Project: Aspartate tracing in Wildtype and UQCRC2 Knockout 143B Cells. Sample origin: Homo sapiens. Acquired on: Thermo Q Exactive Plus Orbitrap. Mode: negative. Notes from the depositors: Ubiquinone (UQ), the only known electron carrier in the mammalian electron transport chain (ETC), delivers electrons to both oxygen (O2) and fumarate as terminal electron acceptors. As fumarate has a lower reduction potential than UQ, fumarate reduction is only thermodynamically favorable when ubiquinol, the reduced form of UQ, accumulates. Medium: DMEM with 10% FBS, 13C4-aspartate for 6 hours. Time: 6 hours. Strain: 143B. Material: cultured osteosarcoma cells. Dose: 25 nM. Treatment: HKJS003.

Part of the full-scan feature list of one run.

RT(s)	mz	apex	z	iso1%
730	99.924	1.6e5	-	-
730	130.040	5.5e4	-	-
730	115.002	3.6e4	-	-
730	127.013	3.3e4	-	-
730	133.086	2.5e4	-	-
731	101.023	2.2e5	-	-
731	88.039	1.9e5	-	-
731	337.796	3.5e4	-	-
731	133.064	3.3e4	-	-
731	150.055	2.9e4	-	-
731	141.018	2.6e4	-	-
731	97.064	2.5e4	-	-
731	156.907	2.4e4	-	-
731	115.919	2.4e4	-	-
733	294.831	1.6e5	-	-
733	217.853	4.6e4	-	-
733	77.968	4.1e4	-	-
733	156.102	2.9e4	-	-
733	197.154	2.9e4	-	-
733	184.061	2.7e4	-	-
734	157.128	5.7e4	-	-
734	88.002	3.9e4	-	-
734	192.102	3.8e4	-	-
734	161.893	3.3e4	-	-
734	211.169	2.9e4	-	-
736	125.899	5.0e4	-	-
736	152.070	3.4e4	-	-
736	180.957	3.0e4	-	-
736	191.107	2.6e4	-	-
737	157.115	6.5e4	-	-
737	338.795	4.0e4	-	-
737	156.138	2.7e4	-	-
737	149.059	2.5e4	-	-
737	126.018	2.3e4	-	-
738	107.035	2.5e5	-	-
738	122.035	7.1e4	-	-
738	133.051	4.7e4	-	-
738	118.040	4.7e4	-	-
738	100.039	4.6e4	-	-
738	108.020	4.0e4	-	-
738	175.061	3.9e4	-	-
738	132.983	3.6e4	-	-
738	150.066	3.6e4	-	-
738	107.043	3.5e4	-	-
738	125.034	3.3e4	-	-
738	189.077	3.2e4	-	-
738	110.034	3.2e4	-	-
738	406.001	2.4e4	-	-
740	121.051	5.9e4	-	-
740	334.797	4.0e4	-	-
740	82.040	3.7e4	-	-
740	124.050	3.5e4	-	-
740	137.890	3.1e4	-	-
741	94.036	2.2e5	-	-
741	340.795	5.0e4	1	28
741	158.892	3.8e4	-	-
741	336.795	2.5e4	-	-
743	157.128	6.0e4	-	-
743	144.065	2.8e4	-	-
743	214.188	2.8e4	-	-
743	193.025	2.7e4	-	-
743	339.796	2.5e4	-	-
744	121.039	2.7e5	-	-
744	162.892	8.5e4	-	-
744	147.066	3.8e4	-	-
744	156.907	3.2e4	-	-
744	318.848	2.9e4	-	-
744	194.914	2.5e4	-	-
744	232.924	2.3e4	-	-
746	234.871	2.1e5	-	-
746	239.871	1.5e5	-	-
746	154.959	3.7e4	-	-
746	108.020	3.2e4	-	-
746	116.932	2.9e4	-	-
746	273.891	2.8e4	-	-
746	129.037	2.8e4	-	-
746	237.870	2.3e5	-	-
746	236.870	1.2e5	-	-
747	116.034	4.0e4	-	-
747	137.096	3.6e4	-	-
747	126.055	3.1e4	-	-
747	206.046	2.8e4	-	-
747	142.094	2.4e4	-	-
747	231.014	2.4e4	-	-
747	140.034	2.4e4	-	-
749	238.869	2.6e5	-	-
749	242.872	1.5e5	-	-
749	159.893	5.2e4	-	-
749	132.029	2.5e4	-	-
750	156.894	5.4e4	-	-
750	194.939	3.0e4	-	-
750	187.106	2.6e4	-	-
752	265.057	7.3e4	-	-
752	160.891	5.8e4	-	-
752	214.070	4.0e4	-	-
752	107.024	2.8e4	-	-
752	116.933	2.7e4	-	-
752	154.061	2.6e4	-	-
752	93.008	2.5e4	-	-
753	91.021	2.6e5	-	-
753	101.023	2.2e5	-	-
753	157.129	6.0e4	-	-
753	265.044	4.6e4	-	-
753	183.065	3.9e4	-	-
753	133.051	3.6e4	-	-
753	164.894	3.4e4	-	-
753	107.043	3.1e4	-	-
753	189.077	2.8e4	-	-
753	237.134	2.7e4	-	-
753	313.185	2.6e4	-	-
755	99.924	1.4e5	-	-
755	203.088	7.0e4	-	-
755	99.044	5.4e4	-	-
755	198.112	2.9e4	-	-
755	78.965	2.6e4	-	-
755	150.055	2.5e4	-	-
755	243.081	2.4e4	-	-
755	175.024	2.4e4	-	-
756	157.115	6.3e4	-	-
756	125.898	5.7e4	-	-
756	168.102	5.2e4	-	-
756	133.064	3.6e4	-	-
756	84.008	3.1e4	-	-
756	197.154	3.0e4	-	-
756	110.974	2.4e4	-	-
757	108.020	3.4e4	-	-
757	192.102	3.1e4	-	-
757	165.055	2.6e4	-	-
759	145.050	1.1e5	-	-
759	131.034	1.0e5	-	-
759	120.055	1.0e5	-	-
759	130.040	8.3e4	-	-
759	187.061	4.6e4	-	-
759	162.066	3.6e4	-	-
759	201.076	3.0e4	-	-
759	120.044	2.5e4	-	-
760	116.933	2.7e4	-	-
762	110.023	2.1e5	-	-
762	88.039	1.8e5	-	-
762	125.899	3.7e4	-	-
762	107.933	3.3e4	-	-
762	109.028	3.1e4	-	-
762	133.064	2.9e4	-	-
762	186.084	2.5e4	-	-
763	157.115	6.1e4	-	-
763	358.018	4.9e4	-	-
763	443.941	3.7e4	-	-
763	449.943	3.0e4	-	-
763	233.029	2.5e4	-	-
763	149.059	2.4e4	-	-
765	323.072	6.5e4	-	-
765	461.990	3.8e4	-	-
765	136.995	3.4e4	-	-
765	97.064	3.0e4	-	-
765	140.034	2.5e4	-	-
765	306.065	1.2e5	1	14
765	305.061	4.5e4	-	-
766	101.023	2.2e5	-	-
766	324.075	1.5e5	1	12
766	284.041	8.0e4	1	12
766	447.941	6.7e4	-	-
766	440.021	6.0e4	-	-
766	196.060	5.1e4	-	-
766	441.943	4.5e4	1	10
766	417.992	4.3e4	-	-
766	156.102	3.9e4	-	-
766	663.115	3.1e4	1	26
766	126.091	2.9e4	-	-
766	172.969	2.8e4	-	-
766	243.061	2.7e4	-	-
766	144.065	2.7e4	-	-
766	76.990	2.6e4	-	-
768	216.050	9.6e4	-	-
768	440.008	5.5e4	1	20
768	445.941	5.1e4	-	-
768	181.086	3.6e4	-	-
768	424.000	3.1e4	1	28
768	446.942	3.0e4	-	-
768	364.013	2.8e4	-	-
768	113.034	2.7e4	-	-
768	342.031	5.6e4	-	-
768	444.942	4.6e4	-	-
769	109.039	2.5e5	-	-
769	116.070	2.5e5	-	-
769	132.055	1.9e5	-	-
769	99.924	1.6e5	-	-
769	83.024	1.4e5	-	-
769	148.050	1.1e5	-	-
769	91.029	1.0e5	-	-
769	121.051	9.2e4	-	-
769	133.051	7.7e4	-	-
769	105.044	6.4e4	-	-
769	130.040	6.3e4	-	-
769	82.040	5.4e4	-	-
769	172.061	5.3e4	-	-
769	81.044	5.3e4	-	-
769	107.024	5.1e4	-	-
769	462.003	3.8e4	-	-
769	110.035	3.8e4	-	-
769	364.026	3.7e4	-	-
769	124.050	3.6e4	-	-
769	102.063	2.4e4	-	-
771	87.044	1.8e5	-	-
771	145.050	1.4e5	-	-
771	122.035	1.1e5	-	-
771	92.024	1.0e5	-	-
771	134.035	9.6e4	-	-
771	99.019	4.6e4	-	-
771	170.081	3.9e4	-	-
771	88.002	3.3e4	-	-
771	201.077	3.0e4	-	-
771	294.831	8.0e4	1	32
772	209.008	1.5e5	-	-
772	157.128	7.7e4	-	-
772	159.526	4.5e4	-	-
772	217.853	3.6e4	-	-
772	164.894	2.8e4	-	-
772	177.902	2.7e4	-	-
773	165.018	1.3e5	-	-
773	125.899	3.7e4	-	-
773	116.932	2.7e4	-	-
775	141.018	3.0e4	-	-
775	153.054	2.6e4	-	-
776	118.925	1.3e5	-	-
776	136.050	6.0e4	-	-
776	129.037	4.0e4	-	-
776	135.055	3.3e4	-	-
776	105.018	3.1e4	-	-
776	194.939	3.0e4	-	-
776	162.066	2.4e4	-	-
776	170.899	2.3e4	-	-
776	151.050	2.3e4	-	-
778	94.992	1.3e5	-	-
778	122.035	6.7e4	-	-
778	152.070	3.0e4	-	-
778	195.138	2.7e4	-	-
778	124.050	2.5e4	-	-
779	120.044	2.6e4	-	-
779	91.930	2.5e4	-	-
779	186.157	2.4e4	-	-
781	114.933	2.2e5	-	-
781	141.091	2.0e5	-	-
781	149.059	3.4e4	-	-
781	154.061	3.0e4	-	-
781	107.933	2.6e4	-	-
782	131.081	2.5e5	-	-
782	137.890	3.1e4	-	-
782	177.902	2.9e4	-	-
782	165.054	2.7e4	-	-
782	179.070	2.7e4	-	-
782	191.107	2.5e4	-	-
784	157.128	7.6e4	-	-
784	216.915	3.7e4	-	-
784	139.111	2.9e4	-	-
784	78.965	2.8e4	-	-
784	110.060	2.5e4	-	-
785	172.969	2.4e4	-	-
788	178.058	6.7e4	-	-
788	176.082	2.9e4	-	-
789	156.077	3.9e4	-	-
789	143.034	3.0e4	-	-
789	116.932	2.8e4	-	-
791	129.054	2.6e5	-	-
791	131.033	5.2e4	-	-
791	137.096	3.3e4	-	-
791	142.094	2.9e4	-	-
791	164.894	2.9e4	-	-
791	163.075	2.4e4	-	-
791	132.085	2.4e4	-	-
791	153.054	2.3e4	-	-
792	172.957	1.6e5	-	-
792	195.085	9.7e4	-	-
792	157.129	5.7e4	-	-
792	293.063	5.5e4	-	-
792	213.083	5.0e4	-	-
792	125.899	4.5e4	-	-
792	72.008	2.7e4	-	-
794	154.069	3.6e4	-	-
794	235.078	2.9e4	-	-
795	157.115	5.7e4	-	-
795	186.157	2.9e4	-	-
795	154.061	2.5e4	-	-
797	173.956	3.5e4	-	-
797	193.046	3.1e4	-	-
797	214.188	2.4e4	-	-
797	107.933	2.3e4	-	-
798	132.055	2.0e5	-	-
798	198.917	3.7e4	-	-
798	122.966	2.5e4	-	-
800	109.039	2.4e5	-	-
800	148.050	1.2e5	-	-
800	122.035	1.0e5	-	-
800	134.035	9.9e4	-	-
800	136.050	8.7e4	-	-
800	92.024	7.9e4	-	-
800	150.066	6.7e4	-	-
800	107.024	4.8e4	-	-
800	127.013	4.3e4	-	-
800	125.034	4.1e4	-	-
800	110.035	3.8e4	-	-
800	113.034	3.7e4	-	-
800	142.086	3.2e4	-	-
800	116.932	2.9e4	-	-
800	91.930	2.9e4	-	-
800	127.050	2.4e4	-	-
801	145.050	1.3e5	-	-
801	131.034	6.8e4	-	-
801	186.077	5.3e4	-	-
801	105.054	2.9e4	-	-
802	118.008	2.7e4	-	-
804	116.932	3.2e4	-	-
804	78.965	2.4e4	-	-
805	94.036	1.9e5	-	-
805	157.115	6.4e4	-	-
805	136.995	3.5e4	-	-
805	144.065	3.2e4	-	-
807	131.035	1.3e5	-	-
807	118.040	1.2e5	-	-
807	121.051	1.2e5	-	-
807	130.040	1.2e5	-	-
807	175.061	9.2e4	-	-
807	183.066	3.5e4	-	-
807	135.055	2.9e4	-	-
808	192.102	3.5e4	-	-
808	143.034	2.8e4	-	-
808	172.976	2.6e4	-	-
810	108.020	3.3e4	-	-
811	176.894	4.4e4	-	-
811	125.899	3.6e4	-	-
811	109.028	3.4e4	-	-
811	156.138	2.9e4	-	-
813	157.129	6.0e4	-	-
813	214.070	4.3e4	-	-
814	94.992	1.7e5	-	-
814	186.084	2.9e4	-	-
816	157.115	6.2e4	-	-
816	77.968	4.2e4	-	-
816	146.071	3.2e4	-	-
816	120.044	2.9e4	-	-
816	195.138	2.7e4	-	-
816	170.899	2.4e4	-	-
816	126.018	2.4e4	-	-
817	108.020	4.2e4	-	-
817	153.054	2.9e4	-	-
817	211.169	2.6e4	-	-
818	99.924	1.6e5	-	-
818	99.080	3.0e4	-	-
818	191.107	2.6e4	-	-
820	136.995	3.6e4	-	-
820	141.018	2.5e4	-	-
821	157.115	7.0e4	-	-
821	116.923	3.3e4	-	-
821	115.002	2.9e4	-	-
821	140.034	2.7e4	-	-
823	145.050	9.1e4	-	-
823	197.154	3.5e4	-	-
823	116.933	3.0e4	-	-
823	105.018	2.6e4	-	-
823	188.100	2.3e4	-	-
824	196.975	4.5e4	-	-
824	164.115	3.8e4	-	-
824	122.966	2.5e4	-	-
826	224.915	2.5e4	-	-
827	98.023	2.2e5	-	-
827	148.050	2.0e5	-	-
827	122.035	2.0e5	-	-
827	145.051	2.0e5	-	-
827	136.050	1.5e5	-	-
827	131.034	1.5e5	-	-
827	134.035	1.5e5	-	-
827	150.066	1.1e5	-	-
827	107.024	1.1e5	-	-
827	175.061	9.9e4	-	-
827	147.066	7.8e4	-	-
827	189.077	7.5e4	-	-
827	108.019	5.8e4	-	-
827	146.071	5.1e4	-	-
827	160.050	4.4e4	-	-
827	144.073	3.2e4	-	-
827	133.064	2.9e4	-	-
827	228.088	2.5e4	-	-
829	139.006	3.1e4	-	-
829	152.070	2.9e4	-	-
829	76.990	2.5e4	-	-
830	119.033	2.5e4	-	-
832	99.924	1.5e5	-	-
832	157.115	6.7e4	-	-
832	195.138	2.7e4	-	-
832	115.002	2.7e4	-	-
832	186.084	2.5e4	-	-
835	131.035	2.4e5	-	-
835	122.035	2.2e5	-	-
835	148.050	2.2e5	-	-
835	91.029	1.8e5	-	-
835	134.035	1.8e5	-	-
835	136.050	1.7e5	-	-
835	157.051	1.6e5	-	-
835	118.040	1.6e5	-	-
835	105.044	1.4e5	-	-
835	133.051	1.4e5	-	-
